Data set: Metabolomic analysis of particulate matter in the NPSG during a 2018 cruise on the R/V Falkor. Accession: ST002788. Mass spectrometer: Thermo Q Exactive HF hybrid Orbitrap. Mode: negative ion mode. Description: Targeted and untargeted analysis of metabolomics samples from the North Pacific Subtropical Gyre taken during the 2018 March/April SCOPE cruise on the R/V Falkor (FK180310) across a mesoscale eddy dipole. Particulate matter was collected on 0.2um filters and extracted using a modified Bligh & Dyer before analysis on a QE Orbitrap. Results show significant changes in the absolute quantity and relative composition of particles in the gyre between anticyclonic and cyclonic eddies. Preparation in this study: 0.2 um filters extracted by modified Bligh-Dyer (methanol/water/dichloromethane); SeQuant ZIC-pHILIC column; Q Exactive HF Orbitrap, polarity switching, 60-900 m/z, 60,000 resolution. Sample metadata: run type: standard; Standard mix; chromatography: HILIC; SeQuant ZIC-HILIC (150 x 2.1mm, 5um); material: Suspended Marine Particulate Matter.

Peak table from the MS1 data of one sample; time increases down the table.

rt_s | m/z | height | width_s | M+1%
305 | 199.097 | 6.6e4 | 9 | -
306 | 215.837 | 4.1e5 | 16 | -
306 | 188.905 | 1.7e5 | 11 | -
306 | 60.973 | 1.4e5 | 19 | -
307 | 60.967 | 5.8e5 | 10 | -
307 | 316.739 | 3.0e5 | 8 | -
307 | 217.836 | 2.0e5 | 16 | -
307 | 438.807 | 1.7e5 | 12 | -
307 | 61.010 | 1.7e5 | 20 | -
307 | 318.737 | 1.2e5 | 6 | -
307 | 137.035 | 1.1e5 | 22 | -
307 | 219.123 | 1.0e5 | 9 | -
307 | 391.198 | 9.1e4 | 6 | -
308 | 157.015 | 1.3e5 | 23 | -
310 | 227.342 | 1.9e5 | 28 | -
310 | 191.093 | 1.2e5 | 9 | -
311 | 60.957 | 2.8e5 | 13 | -
312 | 61.036 | 2.0e5 | 25 | -
312 | 96.984 | 8.4e4 | 12 | -
313 | 90.009 | 1.3e5 | 17 | -
313 | 210.078 | 1.2e5 | 12 | -
313 | 134.046 | 8.7e4 | 8 | -
315 | 136.051 | 4.4e5 | 6 | -
315 | 124.051 | 3.3e5 | 12 | -
315 | 157.051 | 3.2e5 | 9 | -
315 | 99.008 | 3.2e5 | 39 | -
315 | 147.067 | 2.6e5 | 14 | -
315 | 60.958 | 1.8e5 | 7 | -
315 | 149.046 | 1.6e5 | 9 | -
315 | 76.987 | 1.5e5 | 6 | -
315 | 113.034 | 1.1e5 | 7 | -
315 | 184.062 | 9.1e4 | 6 | -
316 | 82.029 | 6.5e5 | 6 | -
316 | 60.870 | 6.3e5 | 14 | -
316 | 68.013 | 5.5e5 | 6 | -
316 | 65.997 | 5.4e5 | 7 | -
316 | 105.045 | 5.0e5 | 5 | -
316 | 66.009 | 4.3e5 | 9 | -
316 | 148.051 | 4.3e5 | 5 | -
316 | 130.040 | 4.1e5 | 12 | -
316 | 134.035 | 4.1e5 | 9 | -
316 | 123.055 | 3.9e5 | 13 | -
316 | 121.051 | 3.8e5 | 10 | -
316 | 111.055 | 3.8e5 | 7 | -
316 | 107.024 | 3.8e5 | 6 | -
316 | 150.066 | 3.7e5 | 6 | -
316 | 133.051 | 3.6e5 | 5 | -
316 | 163.062 | 3.4e5 | 8 | -
316 | 186.078 | 3.2e5 | 8 | -
316 | 162.066 | 3.2e5 | 8 | -
316 | 138.066 | 3.0e5 | 7 | -
316 | 95.024 | 3.0e5 | 13 | -
316 | 110.035 | 2.7e5 | 5 | -
316 | 189.077 | 2.4e5 | 5 | -
316 | 96.056 | 2.4e5 | 5 | -
316 | 173.082 | 2.3e5 | 11 | -
316 | 121.040 | 2.0e5 | 10 | -
316 | 75.008 | 1.9e5 | 9 | -
316 | 198.078 | 1.8e5 | 12 | -
316 | 172.062 | 1.8e5 | 9 | -
316 | 93.008 | 1.7e5 | 9 | -
316 | 108.056 | 1.6e5 | 15 | -
316 | 96.008 | 1.4e5 | 9 | -
316 | 121.028 | 1.4e5 | 72 | -
316 | 160.051 | 1.2e5 | 7 | -
316 | 116.024 | 1.1e5 | 9 | -
317 | 131.035 | 4.0e5 | 19 | -
317 | 122.035 | 2.2e5 | 12 | -
317 | 129.091 | 1.6e5 | 19 | -
317 | 202.073 | 1.5e5 | 7 | -
317 | 117.091 | 9.7e4 | 5 | -
317 | 89.023 | 8.1e4 | 6 | -
318 | 162.078 | 1.1e5 | 9 | -
319 | 165.074 | 1.7e5 | 26 | -
319 | 61.010 | 1.6e5 | 26 | -
321 | 163.006 | 1.0e5 | 16 | -
322 | 60.967 | 4.4e5 | 6 | -
323 | 103.039 | 1.3e5 | 22 | -
324 | 256.236 | 1.9e5 | 37 | -
324 | 78.918 | 1.2e5 | 14 | -
324 | 210.059 | 1.1e5 | 15 | -
324 | 199.097 | 8.4e4 | 14 | -
325 | 61.010 | 1.3e5 | 7 | -
325 | 307.140 | 1.1e5 | 12 | -
326 | 136.076 | 1.1e5 | 24 | -
326 | 428.837 | 9.7e4 | 22 | -
327 | 121.051 | 5.9e5 | 4 | -
327 | 131.035 | 5.7e5 | 8 | -
327 | 107.043 | 5.3e5 | 5 | -
327 | 118.040 | 5.0e5 | 6 | -
327 | 175.061 | 3.2e5 | 6 | -
327 | 144.056 | 2.7e5 | 5 | -
327 | 164.082 | 1.3e5 | 7 | -
327 | 213.073 | 1.1e5 | 13 | -
327 | 121.040 | 1.1e5 | 6 | -
328 | 137.940 | 1.3e5 | 44 | -
329 | 60.974 | 1.5e5 | 16 | -
329 | 347.171 | 1.3e5 | 80 | -
329 | 74.023 | 9.1e4 | 6 | -
329 | 168.004 | 9.1e4 | 10 | -
330 | 60.869 | 3.7e5 | 5 | -
330 | 219.124 | 1.2e5 | 44 | -
331 | 80.964 | 3.0e5 | 32 | -
332 | 85.998 | 1.5e5 | 40 | -
332 | 158.007 | 9.3e4 | 21 | -
332 | 285.134 | 9.3e4 | 7 | -
333 | 61.005 | 1.9e5 | 12 | -
333 | 210.078 | 1.1e5 | 7 | -
333 | 146.035 | 1.0e5 | 16 | -
334 | 101.034 | 8.8e4 | 15 | -
335 | 171.067 | 5.9e5 | 5 | -
335 | 120.056 | 5.8e5 | 12 | -
335 | 136.051 | 5.5e5 | 5 | -
335 | 68.013 | 5.5e5 | 6 | -
335 | 148.051 | 5.1e5 | 15 | -
335 | 150.066 | 5.1e5 | 5 | -
335 | 159.066 | 4.5e5 | 7 | -
335 | 133.051 | 4.3e5 | 5 | -
335 | 163.062 | 4.2e5 | 15 | -
335 | 157.051 | 3.8e5 | 14 | -
335 | 107.024 | 3.4e5 | 5 | -
335 | 124.051 | 3.3e5 | 7 | -
335 | 99.019 | 3.1e5 | 6 | -
335 | 95.024 | 2.7e5 | 5 | -
335 | 162.066 | 2.7e5 | 11 | -
335 | 125.034 | 2.2e5 | 10 | -
335 | 75.008 | 2.1e5 | 39 | -
335 | 198.078 | 2.0e5 | 7 | -
335 | 149.046 | 1.8e5 | 7 | -
335 | 100.039 | 1.8e5 | 34 | -
335 | 135.030 | 1.7e5 | 19 | -
335 | 97.040 | 1.6e5 | 23 | -
335 | 96.008 | 1.6e5 | 7 | -
335 | 187.061 | 1.5e5 | 23 | -
335 | 137.035 | 1.5e5 | 14 | -
335 | 166.061 | 1.1e5 | 10 | -
335 | 174.078 | 1.1e5 | 6 | -
335 | 213.089 | 1.0e5 | 6 | -
335 | 405.213 | 9.6e4 | 11 | -
336 | 122.035 | 3.6e5 | 6 | -
336 | 315.145 | 1.2e5 | 19 | -
337 | 66.009 | 3.1e5 | 6 | -
337 | 96.056 | 2.3e5 | 15 | -
337 | 146.071 | 1.9e5 | 39 | -
337 | 235.119 | 1.5e5 | 21 | -
338 | 150.012 | 1.4e5 | 19 | -
338 | 226.083 | 1.1e5 | 13 | -
339 | 116.927 | 3.7e5 | 36 | -
340 | 215.045 | 1.5e5 | 32 | -
340 | 241.108 | 1.1e5 | 20 | -
340 | 268.946 | 1.0e5 | 8 | -
341 | 271.119 | 1.4e5 | 44 | -
341 | 375.203 | 1.3e5 | 17 | -
341 | 117.091 | 1.1e5 | 31 | -
341 | 107.933 | 9.2e4 | 9 | -
341 | 170.996 | 8.6e4 | 6 | -
342 | 227.129 | 1.1e5 | 20 | -
342 | 138.019 | 7.7e4 | 7 | -
344 | 227.339 | 1.9e5 | 36 | -
344 | 185.154 | 1.5e5 | 5 | -
344 | 137.035 | 1.5e5 | 9 | -
344 | 116.024 | 1.1e5 | 11 | -
345 | 239.140 | 1.2e5 | 62 | -
345 | 303.145 | 7.9e4 | 15 | -
346 | 60.967 | 5.2e5 | 10 | -
346 | 213.073 | 1.1e5 | 14 | -
346 | 157.015 | 1.0e5 | 13 | -
347 | 61.017 | 4.5e5 | 9 | -
347 | 60.957 | 2.3e5 | 11 | -
347 | 79.956 | 2.3e5 | 18 | -
347 | 172.062 | 1.7e5 | 15 | -
347 | 60.974 | 1.5e5 | 5 | -
347 | 78.918 | 1.0e5 | 15 | -
347 | 210.078 | 8.3e4 | 7 | -
348 | 194.905 | 2.1e5 | 16 | -
348 | 172.976 | 1.4e5 | 29 | -
348 | 166.050 | 1.2e5 | 5 | -
348 | 391.198 | 1.2e5 | 19 | -
349 | 61.036 | 2.1e5 | 41 | -
349 | 125.035 | 1.6e5 | 9 | -
349 | 95.024 | 1.3e5 | 8 | -
349 | 263.114 | 9.4e4 | 5 | -
349 | 257.140 | 8.0e4 | 12 | -
350 | 95.983 | 1.2e5 | 10 | -
350 | 99.008 | 1.2e5 | 6 | -
351 | 233.103 | 1.6e5 | 27 | -
351 | 115.039 | 1.2e5 | 33 | -
351 | 268.946 | 1.2e5 | 5 | -
351 | 214.080 | 8.8e4 | 6 | -
352 | 96.984 | 9.6e4 | 24 | -
353 | 241.108 | 1.1e5 | 5 | -
354 | 61.002 | 3.4e5 | 10 | -
355 | 60.869 | 6.3e5 | 12 | -
355 | 61.027 | 3.0e5 | 29 | -
355 | 157.051 | 2.8e5 | 5 | -
355 | 77.968 | 9.8e4 | 6 | -
355 | 154.087 | 7.4e4 | 6 | -
356 | 95.024 | 2.0e5 | 11 | -
356 | 136.076 | 1.1e5 | 35 | -
356 | 287.114 | 7.2e4 | 8 | -
